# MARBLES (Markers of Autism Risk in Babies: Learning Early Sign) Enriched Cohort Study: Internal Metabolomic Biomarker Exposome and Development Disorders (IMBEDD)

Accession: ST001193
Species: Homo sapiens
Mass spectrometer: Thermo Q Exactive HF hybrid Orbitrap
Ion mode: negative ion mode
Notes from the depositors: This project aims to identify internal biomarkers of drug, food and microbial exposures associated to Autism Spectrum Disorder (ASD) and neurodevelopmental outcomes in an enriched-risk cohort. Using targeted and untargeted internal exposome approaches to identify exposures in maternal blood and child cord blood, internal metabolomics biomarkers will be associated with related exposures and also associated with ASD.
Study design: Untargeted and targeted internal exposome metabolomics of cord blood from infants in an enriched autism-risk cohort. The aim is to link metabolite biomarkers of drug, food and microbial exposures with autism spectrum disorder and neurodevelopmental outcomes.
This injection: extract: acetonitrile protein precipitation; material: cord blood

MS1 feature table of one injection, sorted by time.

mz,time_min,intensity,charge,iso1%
840.766,1.05,8.0e4,-,-
486.869,1.05,7.5e4,-,-
92.007,1.05,7.0e4,-,-
406.855,1.05,6.9e4,-,-
117.210,1.06,5.2e5,-,-
210.963,1.06,5.0e5,-,-
224.979,1.06,2.9e5,-,-
117.232,1.06,2.3e5,-,-
117.190,1.06,1.9e5,-,-
279.954,1.06,1.1e5,-,-
195.992,1.06,9.7e4,-,-
756.804,1.06,8.9e4,-,-
432.897,1.06,8.1e4,-,-
349.900,1.06,7.9e4,-,-
468.841,1.06,7.0e4,-,-
363.915,1.06,4.9e4,-,-
772.798,1.06,4.6e4,-,-
582.849,1.06,2.1e5,-,-
117.215,1.06,9.7e4,-,-
680.828,1.06,7.6e4,-,-
402.905,1.07,1.4e5,-,-
610.882,1.07,1.1e5,-,-
826.750,1.07,9.7e4,-,-
742.787,1.07,9.6e4,-,-
117.235,1.07,7.0e4,-,-
694.844,1.07,4.9e4,-,-
431.903,1.07,4.1e4,-,-
117.211,1.07,5.0e5,-,-
376.928,1.07,3.9e5,-,-
460.889,1.07,1.6e5,-,-
636.822,1.07,1.2e5,-,-
652.795,1.07,9.3e4,-,-
732.841,1.07,7.4e4,-,-
748.817,1.07,5.1e4,-,-
758.782,1.07,4.7e4,-,-
844.722,1.07,3.4e4,-,-
514.861,1.08,2.3e5,-,-
446.874,1.08,2.1e5,-,-
544.850,1.08,7.3e4,-,-
772.777,1.08,5.9e4,-,-
